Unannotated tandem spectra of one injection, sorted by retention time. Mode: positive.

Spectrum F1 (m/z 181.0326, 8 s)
56.965:75 57.935:2 64.927:7 71.952:13 81.954:2 98.975:16 116.986:35 134.996:100 140.002:3 140.991:7 153.007:38 158.012:18 176.023:6 181.033:5

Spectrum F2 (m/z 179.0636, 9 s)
62.929:65 68.892:6 79.955:26 119.961:6 121.966:22 136.021:8 138.993:100 162.008:10 179.064:27

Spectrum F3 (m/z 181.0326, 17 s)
56.965:67 64.927:8 71.952:12 98.975:15 116.986:34 134.996:100 140.002:2 140.991:9 153.007:33 158.012:17 176.023:5 181.032:5

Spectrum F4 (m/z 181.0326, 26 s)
56.965:54 64.927:5 71.952:11 98.975:10 116.986:32 134.996:100 140.002:2 140.990:6 153.007:32 158.012:16 176.023:5 181.032:4

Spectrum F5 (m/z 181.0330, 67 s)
56.965:59 64.927:18 71.952:10 81.954:5 98.975:12 99.964:3 116.986:31 123.964:5 134.996:100 140.002:3 140.991:28 153.007:36 158.013:17 164.007:3 176.023:4 181.033:13

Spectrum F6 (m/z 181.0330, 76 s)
56.965:63 64.927:27 71.952:11 81.954:5 98.975:12 99.964:4 116.986:31 123.964:9 134.996:100 140.991:39 153.007:36 158.012:16 164.007:5 176.023:5 181.033:19

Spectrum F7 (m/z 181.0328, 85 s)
50.002:2 55.055:4 56.965:68 57.935:4 64.928:11 71.952:13 81.954:4 98.975:13 116.986:29 123.964:2 134.996:100 140.002:4 140.991:9 153.007:36 158.012:15 176.022:6 181.032:8

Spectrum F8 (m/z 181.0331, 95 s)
56.965:66 57.935:3 64.927:28 71.952:13 81.954:8 98.975:11 99.964:3 108.042:2 116.986:33 123.964:6 134.996:100 140.002:4 140.991:31 153.007:35 158.013:16 164.006:5 176.023:4 181.033:18

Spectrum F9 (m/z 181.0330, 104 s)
56.965:61 57.935:5 64.927:25 71.952:12 81.954:10 98.975:15 99.964:4 111.079:2 116.986:32 123.964:7 134.996:100 140.001:4 140.991:39 153.007:35 158.012:19 164.006:3 176.022:7 181.033:17

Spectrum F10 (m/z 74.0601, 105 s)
56.050:53 57.034:15 74.060:100

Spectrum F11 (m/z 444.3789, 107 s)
59.061:100 114.942:5 214.141:36 249.277:6 255.996:6 304.830:11 372.795:6 373.658:6 391.293:5

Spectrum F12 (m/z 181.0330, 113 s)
56.965:58 57.935:6 64.927:24 71.952:11 81.954:6 98.975:11 116.986:26 123.964:6 134.996:100 138.923:2 140.001:3 140.991:29 153.007:28 158.012:15 176.023:4 176.797:2 181.033:15

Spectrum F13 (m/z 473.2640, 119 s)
59.061:100 214.131:14 214.156:16 304.844:7

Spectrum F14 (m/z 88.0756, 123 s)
70.065:39 72.998:21 88.076:100

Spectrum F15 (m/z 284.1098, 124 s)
62.982:10 130.064:5 214.170:10 214.195:13 221.876:5 264.930:6 284.110:100

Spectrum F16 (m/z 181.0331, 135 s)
56.965:64 57.935:6 64.927:28 71.952:11 81.954:10 98.975:10 99.964:4 116.986:29 123.964:9 134.996:100 140.991:44 153.007:32 158.012:14 176.023:5 181.033:23

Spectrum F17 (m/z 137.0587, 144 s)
93.027:26 95.043:25 120.039:100

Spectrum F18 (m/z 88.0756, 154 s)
70.065:43 72.998:12 88.076:100

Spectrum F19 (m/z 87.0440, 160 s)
58.057:4 70.065:16 87.044:100

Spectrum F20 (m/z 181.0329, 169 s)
56.965:67 57.935:3 64.927:20 71.952:9 79.076:2 81.954:4 98.975:12 116.986:30 123.964:5 134.996:100 140.991:23 153.007:34 158.013:14 176.023:4 181.034:12

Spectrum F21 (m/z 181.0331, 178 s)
56.965:62 57.935:4 64.927:22 71.952:13 81.954:7 98.975:13 99.964:3 112.085:2 114.837:3 116.986:30 123.964:8 134.996:100 140.990:24 153.007:29 158.012:11 176.022:6 181.033:14

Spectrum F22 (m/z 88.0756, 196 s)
70.065:37 72.998:19 88.076:100

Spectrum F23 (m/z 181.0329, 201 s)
54.046:3 56.965:67 57.935:4 64.927:15 71.952:11 81.954:5 88.954:3 98.975:14 116.986:29 123.965:6 134.996:100 140.991:20 153.007:34 158.012:15 181.033:12

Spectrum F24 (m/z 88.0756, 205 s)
70.065:37 72.998:11 88.076:100

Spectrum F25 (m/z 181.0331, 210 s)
56.965:66 57.935:5 64.927:28 71.952:13 81.954:5 98.975:11 99.965:3 103.003:3 116.986:27 123.964:9 134.996:100 140.003:4 140.991:41 153.007:32 158.012:16 164.007:4 176.024:4 181.033:21

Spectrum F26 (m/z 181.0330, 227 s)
56.965:61 57.935:4 62.981:4 64.927:15 71.952:11 98.975:12 116.986:27 123.963:5 134.996:100 140.991:18 153.007:37 158.012:18 164.006:4 176.023:4 181.033:12

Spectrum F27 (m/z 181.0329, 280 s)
56.965:67 64.927:11 71.952:11 81.954:3 85.095:3 96.982:3 98.975:14 116.986:32 123.964:4 134.996:100 140.991:12 153.007:36 158.012:16 164.006:3 176.023:3 181.033:11

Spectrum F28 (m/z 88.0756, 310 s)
70.065:24 72.998:15 88.076:100

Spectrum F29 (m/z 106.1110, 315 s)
58.065:8 60.081:52 61.085:14 62.088:9 106.112:100

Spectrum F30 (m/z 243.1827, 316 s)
60.081:24 92.067:4 104.107:100 147.976:5

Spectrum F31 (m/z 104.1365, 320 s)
58.065:22 59.073:6 60.081:100

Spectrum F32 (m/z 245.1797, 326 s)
60.081:20 96.029:4 104.107:100 215.809:10

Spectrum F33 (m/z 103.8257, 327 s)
58.065:22 59.073:5 60.081:100

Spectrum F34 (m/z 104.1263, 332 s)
58.065:21 59.073:5 60.081:100

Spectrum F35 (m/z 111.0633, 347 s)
67.042:5 68.045:7 70.065:38 83.068:8 111.063:100

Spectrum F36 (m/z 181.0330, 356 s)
56.965:72 64.927:17 71.952:12 81.954:5 98.975:13 116.986:31 123.965:7 134.996:100 140.001:4 140.991:22 153.007:36 158.012:18 164.005:3 169.847:3 181.033:13

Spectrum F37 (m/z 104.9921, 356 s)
58.065:14 59.069:23 60.081:68 61.084:100

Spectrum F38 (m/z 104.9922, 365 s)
58.065:15 59.069:31 60.081:73 61.084:100

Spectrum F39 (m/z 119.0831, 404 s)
58.065:66 59.069:100 59.073:34 60.077:65

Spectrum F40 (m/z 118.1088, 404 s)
58.065:100 59.073:59

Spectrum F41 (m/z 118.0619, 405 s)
58.065:100 59.073:66

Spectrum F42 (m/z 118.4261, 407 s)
58.065:100 59.073:61

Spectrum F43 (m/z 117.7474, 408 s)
58.065:100 59.073:61

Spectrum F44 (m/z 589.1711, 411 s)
65.931:6 110.970:5 174.038:78 212.040:45 212.065:15 304.810:6 304.845:16 306.080:100 344.783:5 431.275:6

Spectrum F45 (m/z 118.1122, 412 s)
58.065:100 59.073:63

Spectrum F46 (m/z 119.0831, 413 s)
58.065:76 59.069:100 59.073:41 60.070:8 60.077:61

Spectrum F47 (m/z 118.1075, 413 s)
58.065:100 59.073:63

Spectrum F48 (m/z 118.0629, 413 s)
58.065:100 59.073:62

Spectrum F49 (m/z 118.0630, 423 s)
58.065:100 59.073:66

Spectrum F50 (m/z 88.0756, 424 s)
70.065:29 72.998:9 88.076:100

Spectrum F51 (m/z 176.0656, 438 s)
58.065:25 59.060:3 59.073:23 118.086:100 176.066:8

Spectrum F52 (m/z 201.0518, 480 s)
50.074:5 59.930:87 77.941:8 95.951:10 98.984:100 100.957:6 118.967:63 127.015:32 133.990:16 150.957:14 154.964:23 159.970:12 177.980:62

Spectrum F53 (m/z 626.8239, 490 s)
59.054:3 130.022:3 136.940:83 234.917:100 246.834:3 304.819:6 332.892:9

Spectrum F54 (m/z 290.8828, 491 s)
71.969:6 94.930:100 111.077:5 212.135:76 236.061:7 245.842:6 255.954:6 277.925:8

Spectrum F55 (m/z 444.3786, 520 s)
58.943:6 59.061:100 91.999:6 212.759:12 212.784:50 304.818:9 304.853:12

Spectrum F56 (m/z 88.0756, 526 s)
70.065:26 72.998:15 88.076:100

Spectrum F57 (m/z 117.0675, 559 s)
70.065:27 71.068:100

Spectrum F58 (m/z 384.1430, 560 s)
56.965:100 70.065:67 72.960:9 79.105:3 84.960:7 124.007:9 134.092:3 142.017:12 154.017:11 172.028:28 188.023:4 190.038:20 206.032:3 208.049:12 269.080:16 287.091:71 305.101:6 310.106:7

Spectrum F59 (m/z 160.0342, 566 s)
59.930:4 71.060:12 160.034:100

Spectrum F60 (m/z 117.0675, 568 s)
70.065:29 71.068:100

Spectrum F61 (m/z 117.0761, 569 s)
70.065:29 71.068:100 117.074:24

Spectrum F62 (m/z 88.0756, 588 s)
70.065:38 72.998:17 88.076:100

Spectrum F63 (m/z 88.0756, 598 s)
70.065:26 72.998:11 88.076:100

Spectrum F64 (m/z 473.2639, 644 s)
59.061:100 213.075:20 213.101:28 228.160:6 304.828:15 429.111:5

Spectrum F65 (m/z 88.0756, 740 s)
70.065:37 72.998:13 88.076:100

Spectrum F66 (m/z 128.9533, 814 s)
56.047:3 56.050:21 83.060:100 128.954:9

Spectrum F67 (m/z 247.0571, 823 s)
57.034:3 70.065:20 75.044:2 98.984:100 116.995:5 173.021:17 175.117:2 218.944:3 247.058:2

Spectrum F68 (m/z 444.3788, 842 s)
53.081:6 59.061:100 98.886:5 130.966:6 209.795:6 213.200:41 289.341:7 304.821:12

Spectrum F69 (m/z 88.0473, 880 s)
70.065:22 71.037:6 72.998:11 88.047:100

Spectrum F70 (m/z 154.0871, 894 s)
60.057:21 89.055:100 136.064:47 154.087:7

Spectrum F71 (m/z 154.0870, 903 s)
56.013:4 60.057:19 89.055:100 107.078:6 113.150:3 136.063:37 154.087:8

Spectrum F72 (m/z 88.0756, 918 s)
70.065:34 72.998:18 88.076:100

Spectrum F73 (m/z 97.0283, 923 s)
57.486:4 69.034:25 97.028:100

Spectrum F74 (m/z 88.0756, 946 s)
70.065:38 72.998:12 88.076:100

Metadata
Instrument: Q Exactive
Sample: run type: pooled QC; method: positive mode, MS2
Data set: "BeerOmics" Cold Spring Harbor metabolomics course
